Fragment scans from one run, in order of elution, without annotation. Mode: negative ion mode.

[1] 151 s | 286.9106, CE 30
214.9131,49;232.9234,999

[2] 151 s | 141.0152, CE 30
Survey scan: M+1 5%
78.8234,729;107.2429,835;112.2902,812;124.1945,846;133.4146,745;141.0178,999

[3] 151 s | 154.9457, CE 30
72.9913,14;154.9457,999

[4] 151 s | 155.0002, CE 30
72.9914,999;90.0731,274;94.0758,255

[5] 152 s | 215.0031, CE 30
142.9955,42;147.0993,141;149.1150,317;154.9457,999;172.9563,202;196.9920,117

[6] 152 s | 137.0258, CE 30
76.9685,148;94.9790,999;123.8897,78

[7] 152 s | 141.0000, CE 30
108.3120,923;131.2293,999

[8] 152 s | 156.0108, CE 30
79.9796,27;92.0489,443;156.0108,999

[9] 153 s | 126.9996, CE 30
98.4894,999

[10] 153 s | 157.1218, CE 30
93.0521,63;96.9746,130;98.9373,121;113.9245,561;130.0392,30;157.1218,999

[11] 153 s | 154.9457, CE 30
72.9915,8;154.9457,999

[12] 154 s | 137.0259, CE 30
76.9683,131;94.9787,999;116.7840,113

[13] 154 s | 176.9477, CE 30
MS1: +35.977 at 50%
94.9790,142;156.9413,999;158.9361,106;176.9473,215

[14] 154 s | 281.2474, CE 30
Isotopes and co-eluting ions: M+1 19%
70.3099,11;281.2474,999

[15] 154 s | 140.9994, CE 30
100.8794,999;119.4085,985

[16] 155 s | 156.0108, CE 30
92.0490,501;156.0108,999

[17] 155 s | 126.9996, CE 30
71.0906,982;91.0642,938;111.8688,999

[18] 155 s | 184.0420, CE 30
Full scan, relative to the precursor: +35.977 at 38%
76.9684,47;94.9788,22;135.1559,20;166.0314,100;182.0272,23;184.0420,999

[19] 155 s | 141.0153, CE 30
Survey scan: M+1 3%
78.1004,994;88.3452,929;104.5346,999

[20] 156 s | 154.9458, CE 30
72.9914,13;82.9897,6;146.9242,6;147.0219,7;154.9457,999

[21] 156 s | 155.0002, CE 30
72.9915,999;134.9311,889

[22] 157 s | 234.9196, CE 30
89.9869,19;174.9529,30;214.9128,209;216.9093,470;234.9197,999

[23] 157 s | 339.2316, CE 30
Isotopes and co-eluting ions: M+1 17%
163.1113,878;174.9912,58;256.9019,185;339.2327,999

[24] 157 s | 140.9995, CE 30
126.4734,999

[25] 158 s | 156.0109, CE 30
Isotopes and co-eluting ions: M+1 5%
78.9719,36;79.9792,32;92.0489,443;156.0108,999

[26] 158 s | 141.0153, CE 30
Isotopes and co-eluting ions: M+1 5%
72.3632,999;106.6063,819

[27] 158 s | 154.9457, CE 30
72.9914,10;76.9688,7;125.0332,5;154.9457,999

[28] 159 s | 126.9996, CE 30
86.2701,946;124.0903,999

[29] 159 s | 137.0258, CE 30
76.9684,122;84.9140,70;94.9790,999

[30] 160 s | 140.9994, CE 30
76.9287,999

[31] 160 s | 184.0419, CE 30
76.9681,42;166.0312,74;184.0419,999

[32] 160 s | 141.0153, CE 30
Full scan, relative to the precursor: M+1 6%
71.0399,856;72.0093,882;79.9137,849;83.8997,954;91.8586,816;93.0420,738;111.8430,932;134.0366,999;134.1068,878

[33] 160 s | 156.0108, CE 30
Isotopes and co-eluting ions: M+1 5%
79.9795,21;92.0490,462;156.0109,999

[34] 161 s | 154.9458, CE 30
72.9913,14;123.1131,6;154.9457,999

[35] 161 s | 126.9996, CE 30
73.7477,866;80.5926,999

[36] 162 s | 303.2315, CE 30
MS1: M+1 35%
153.0586,10;187.0105,11;303.2319,999

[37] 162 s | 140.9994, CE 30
79.4061,751;88.1908,905;101.1769,879;108.5112,999

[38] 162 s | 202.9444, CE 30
86.3268,49;96.2284,59;119.2192,56;119.7421,50;123.4071,48;160.9750,210;174.9915,399;199.6869,48;202.9447,999

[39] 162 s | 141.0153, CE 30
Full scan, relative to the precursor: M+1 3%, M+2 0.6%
82.0862,465;83.0454,593;84.8822,514;87.0087,552;90.0699,616;92.9615,599;97.1060,616;105.0094,467;119.9207,506;127.9242,537;130.0620,519;133.9203,486;141.0189,999

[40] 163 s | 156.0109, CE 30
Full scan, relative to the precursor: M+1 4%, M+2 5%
79.9795,31;92.0489,469;156.0108,999

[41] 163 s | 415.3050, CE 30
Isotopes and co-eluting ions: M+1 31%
151.8900,104;203.2240,135;314.8727,999;332.8835,166;378.8657,227

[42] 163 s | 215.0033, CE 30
147.0998,116;149.1152,264;154.9458,999;172.9568,166;196.9929,114

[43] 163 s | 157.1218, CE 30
75.0072,33;93.0525,176;96.9748,72;98.9376,135;98.9698,41;113.9247,506;157.1216,999

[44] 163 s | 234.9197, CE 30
156.9423,22;174.9529,24;214.9127,178;216.9089,513;234.9196,999

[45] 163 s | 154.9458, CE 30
72.9915,10;154.9457,999

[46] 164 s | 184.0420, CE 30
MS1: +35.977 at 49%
76.9683,25;94.9791,20;166.0312,78;184.0419,999

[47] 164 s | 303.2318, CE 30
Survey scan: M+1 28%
303.2318,999

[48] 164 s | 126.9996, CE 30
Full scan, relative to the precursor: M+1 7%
70.5660,999;100.4524,878;101.2799,995;104.6262,976;109.6500,898;124.2208,852

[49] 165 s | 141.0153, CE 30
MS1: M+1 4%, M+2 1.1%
85.8742,999

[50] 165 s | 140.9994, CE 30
108.1414,999;120.6840,955

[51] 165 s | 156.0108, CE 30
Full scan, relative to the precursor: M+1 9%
92.0489,469;156.0108,999

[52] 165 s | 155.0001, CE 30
72.9914,999

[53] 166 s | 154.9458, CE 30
72.9917,19;110.0181,5;154.9457,999

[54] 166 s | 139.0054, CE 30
95.8830,57;96.9585,999;99.0884,60;139.0053,290

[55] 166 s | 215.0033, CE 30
93.0519,65;147.0996,115;149.1149,232;154.9457,999;172.9566,158;196.9927,123

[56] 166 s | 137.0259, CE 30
76.9685,173;94.9788,999;103.8814,81

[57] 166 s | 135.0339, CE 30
120.1731,999

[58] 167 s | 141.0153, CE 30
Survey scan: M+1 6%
72.0593,842;73.5414,999;108.2745,805;125.3987,984

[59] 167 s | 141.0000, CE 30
70.7398,869;100.5238,920;116.1186,952;117.5986,999;126.7841,997;126.8144,922

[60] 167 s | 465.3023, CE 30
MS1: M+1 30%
96.9584,545;465.3023,999

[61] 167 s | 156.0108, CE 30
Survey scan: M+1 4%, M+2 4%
79.9794,33;92.0489,461;156.0108,999

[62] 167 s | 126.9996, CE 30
126.9037,999

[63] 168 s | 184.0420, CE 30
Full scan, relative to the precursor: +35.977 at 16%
76.9684,29;94.9789,27;118.9045,18;166.0311,40;184.0420,999

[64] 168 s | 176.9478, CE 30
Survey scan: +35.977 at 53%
94.9790,177;156.9414,999;158.9375,100;176.9483,172

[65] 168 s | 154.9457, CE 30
72.9913,13;124.9799,6;154.9457,999

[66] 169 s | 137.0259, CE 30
76.9688,83;94.9790,999

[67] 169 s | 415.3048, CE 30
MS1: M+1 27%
203.2137,143;203.2328,108;314.8734,999;332.8883,122;378.8641,205

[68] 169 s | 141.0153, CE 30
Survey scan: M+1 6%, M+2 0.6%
71.8194,999;71.9689,872

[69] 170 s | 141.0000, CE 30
73.7508,977;80.0641,919;106.4886,999

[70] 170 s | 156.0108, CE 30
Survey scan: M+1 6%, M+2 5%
78.9716,32;79.9795,32;92.0490,420;156.0108,999

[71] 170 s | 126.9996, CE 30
102.1688,999;110.4625,961;112.1422,976;122.5724,823

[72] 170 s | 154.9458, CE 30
72.9916,13;154.9458,999

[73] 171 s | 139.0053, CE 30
96.9584,999;101.1164,49;139.0055,254

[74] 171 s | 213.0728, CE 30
92.0489,173;93.0523,196;134.0272,49;136.0424,119;137.0461,97;140.9998,117;142.0032,177;147.0994,431;148.1116,68;149.1150,999;156.0111,100;157.0148,135

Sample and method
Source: Homo sapiens
Instrument: Thermo Q Exactive Plus Orbitrap
Study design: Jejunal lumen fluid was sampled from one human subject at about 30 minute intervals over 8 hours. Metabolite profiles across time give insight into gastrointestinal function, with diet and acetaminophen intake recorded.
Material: jejunum lumen supernatant
Method: CSH, negative mode
Time: time point 1
Sample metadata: factor: Time point 1
Study: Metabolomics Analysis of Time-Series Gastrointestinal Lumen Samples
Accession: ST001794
